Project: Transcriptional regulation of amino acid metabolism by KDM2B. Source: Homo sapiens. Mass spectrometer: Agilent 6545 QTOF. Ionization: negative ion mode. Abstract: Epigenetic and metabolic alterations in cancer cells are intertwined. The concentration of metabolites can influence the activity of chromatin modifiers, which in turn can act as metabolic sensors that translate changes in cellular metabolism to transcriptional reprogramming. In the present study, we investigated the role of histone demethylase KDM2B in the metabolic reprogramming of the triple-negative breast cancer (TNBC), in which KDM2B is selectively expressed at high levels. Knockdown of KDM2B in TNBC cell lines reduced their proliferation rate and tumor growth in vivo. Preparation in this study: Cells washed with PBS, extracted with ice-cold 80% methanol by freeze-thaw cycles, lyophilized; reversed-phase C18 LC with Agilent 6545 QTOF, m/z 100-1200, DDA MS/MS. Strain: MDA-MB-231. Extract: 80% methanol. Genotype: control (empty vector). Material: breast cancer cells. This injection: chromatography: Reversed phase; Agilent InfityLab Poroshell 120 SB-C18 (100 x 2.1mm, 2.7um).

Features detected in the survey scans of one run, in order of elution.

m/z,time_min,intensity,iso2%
395.014,12.88,8.6e4,-
348.201,12.88,8.3e4,-
457.031,12.88,8.0e4,-
300.134,12.88,7.9e4,-
257.176,12.88,7.4e4,-
303.007,12.88,7.1e4,-
488.999,12.88,6.7e4,-
372.134,12.88,6.0e4,-
583.023,12.88,5.7e4,-
229.009,12.88,5.5e4,-
225.149,12.88,5.3e4,-
340.153,12.88,4.8e4,-
424.011,12.88,4.4e4,-
506.178,12.88,4.2e4,-
115.919,12.88,4.1e4,-
433.011,12.89,1.9e5,-
403.021,12.89,1.3e5,-
388.106,12.89,1.2e5,-
477.038,12.89,8.5e4,-
288.182,12.89,8.1e4,-
342.101,12.89,4.9e4,-
197.807,12.89,4.8e4,-
96.959,12.90,3.4e5,-
431.033,12.91,1.2e5,-
381.017,12.91,8.6e4,-
99.007,12.91,3.6e4,-
421.011,12.92,1.4e5,-
339.007,12.92,1.1e5,-
585.019,12.92,4.5e4,-
615.029,12.92,3.8e4,-
347.197,12.93,1.4e5,-
431.016,12.93,1.0e5,-
533.007,12.93,8.0e4,-
555.029,12.93,5.6e4,-
346.995,12.94,8.4e4,-
573.019,12.95,5.2e4,-
283.192,12.95,4.5e4,-
368.998,12.97,1.2e5,-
477.018,12.97,8.2e4,-
509.024,12.97,7.6e4,-
120.044,12.97,4.4e4,-
871.496,12.98,1.8e5,44
193.099,12.98,1.7e5,-
425.007,12.98,9.3e4,-
251.054,12.98,7.7e4,-
357.174,12.98,4.4e4,-
309.171,12.99,5.5e4,-
252.990,13.00,7.9e4,-
206.049,13.00,6.8e4,-
287.186,13.00,4.2e4,-
315.007,13.01,7.8e4,-
587.036,13.01,4.2e4,-
531.246,13.01,4.0e4,-
301.165,13.02,1.3e5,-
250.994,13.02,1.1e5,-
198.936,13.02,5.0e4,-
365.004,13.04,1.1e5,-
299.186,13.04,8.5e4,-
541.051,13.04,6.0e4,-
338.989,13.05,1.2e5,-
527.034,13.05,9.3e4,-
206.016,13.05,7.7e4,-
573.056,13.05,4.9e4,-
269.002,13.05,4.5e4,-
259.192,13.05,4.4e4,-
273.171,13.05,1.8e5,-
322.993,13.05,1.5e5,-
481.013,13.05,1.2e5,-
332.042,13.05,1.1e5,-
304.213,13.05,6.5e4,-
571.041,13.05,4.7e4,-
458.989,13.06,1.0e5,-
298.994,13.06,9.5e4,-
533.007,13.06,9.2e4,-
425.023,13.06,8.7e4,-
313.148,13.06,6.9e4,-
318.146,13.08,1.9e5,-
223.133,13.09,1.3e5,-
461.044,13.09,1.0e5,-
363.008,13.09,9.8e4,-
525.018,13.09,7.5e4,-
524.243,13.09,6.5e4,-
344.997,13.10,1.0e5,-
593.025,13.10,4.0e4,-
367.001,13.14,1.0e5,-
457.031,13.14,9.5e4,-
312.991,13.14,7.9e4,-
289.008,13.14,7.2e4,-
483.008,13.15,2.0e5,-
501.037,13.15,1.8e5,-
245.002,13.15,8.6e4,-
224.994,13.15,5.1e4,-
497.025,13.16,1.8e5,-
356.998,13.16,1.6e5,-
609.039,13.16,7.6e4,-
194.030,13.16,6.2e4,-
481.013,13.17,1.1e5,-
438.026,13.17,4.4e4,-
267.006,13.17,4.0e4,-
278.057,13.17,3.9e4,-
785.475,13.18,3.7e5,33
487.020,13.18,3.3e5,-
469.029,13.18,3.2e5,-
519.028,13.18,2.2e5,-
437.240,13.18,2.2e5,-
370.995,13.18,1.5e5,-
403.002,13.18,1.4e5,-
397.011,13.18,1.3e5,-
439.002,13.18,1.2e5,-
368.999,13.18,1.2e5,-
406.995,13.18,1.2e5,-
265.032,13.18,1.1e5,-
443.015,13.18,1.1e5,-
349.010,13.18,8.7e4,-
425.006,13.18,8.5e4,-
472.223,13.18,6.2e4,-
637.032,13.18,4.3e4,-
1170.754,13.18,4.0e4,-
464.277,13.18,3.6e4,-
473.004,13.20,2.7e5,-
283.101,13.20,2.4e5,-
505.010,13.20,2.4e5,-
440.998,13.20,2.4e5,-
451.039,13.20,2.2e5,-
465.018,13.20,2.1e5,-
529.031,13.20,1.4e5,-
411.008,13.20,1.3e5,-
445.012,13.20,1.1e5,-
477.018,13.20,1.0e5,-
545.026,13.20,1.0e5,-
563.017,13.20,9.8e4,-
559.041,13.20,9.2e4,-
493.049,13.20,8.6e4,-
595.022,13.20,8.2e4,-
507.028,13.20,7.7e4,-
488.238,13.20,6.6e4,-
501.188,13.20,6.2e4,-
605.025,13.20,5.2e4,-
431.228,13.21,2.7e5,-
515.015,13.21,1.6e5,-
431.033,13.21,1.3e5,-
339.007,13.21,1.1e5,-
288.034,13.21,9.3e4,-
495.008,13.21,8.8e4,-
303.056,13.21,8.5e4,-
255.160,13.21,8.5e4,-
170.832,13.21,4.6e4,-
161.044,13.23,6.5e4,-
228.990,13.23,4.4e4,-
502.039,13.23,3.9e4,-
337.009,13.24,1.4e5,-
503.015,13.24,1.2e5,-
230.054,13.24,9.9e4,-
334.994,13.24,9.5e4,-
577.031,13.24,9.3e4,-
326.989,13.24,8.0e4,-
292.049,13.24,7.3e4,-
285.171,13.25,1.1e5,-
457.031,13.25,8.4e4,-
591.047,13.25,6.5e4,-
623.056,13.25,4.7e4,-
485.025,13.26,1.2e5,-
271.192,13.26,7.9e4,-
348.060,13.26,4.2e4,-
256.985,13.26,4.1e4,-
435.007,13.27,1.6e5,-
268.985,13.27,6.4e4,-
393.063,13.29,1.5e5,-
416.061,13.29,4.0e4,-
333.077,13.30,2.5e5,-
283.001,13.30,5.5e4,-
117.018,13.30,1.8e5,-
264.990,13.30,1.6e5,-
513.018,13.30,1.1e5,-
573.019,13.30,5.3e4,-
488.023,13.30,5.2e4,-
471.008,13.32,1.3e5,-
145.941,13.32,3.8e4,-
575.016,13.34,7.6e4,-
449.024,13.35,1.7e5,-
425.023,13.35,8.5e4,-
394.094,13.35,6.1e4,-
287.186,13.35,4.3e4,-
603.048,13.35,4.1e4,-
348.087,13.36,1.9e5,-
301.165,13.36,1.4e5,-
285.207,13.36,9.9e4,-
673.052,13.36,4.1e4,-
187.133,13.37,1.8e5,-
429.017,13.37,1.2e5,-
243.160,13.39,1.9e5,-
266.115,13.39,1.8e5,-
415.002,13.39,1.1e5,-
377.004,13.39,9.7e4,-
393.016,13.39,8.7e4,-
298.994,13.39,5.5e4,-
269.139,13.40,7.1e4,-
293.045,13.40,5.2e4,-
223.133,13.40,4.7e4,-
329.176,13.40,4.5e4,-
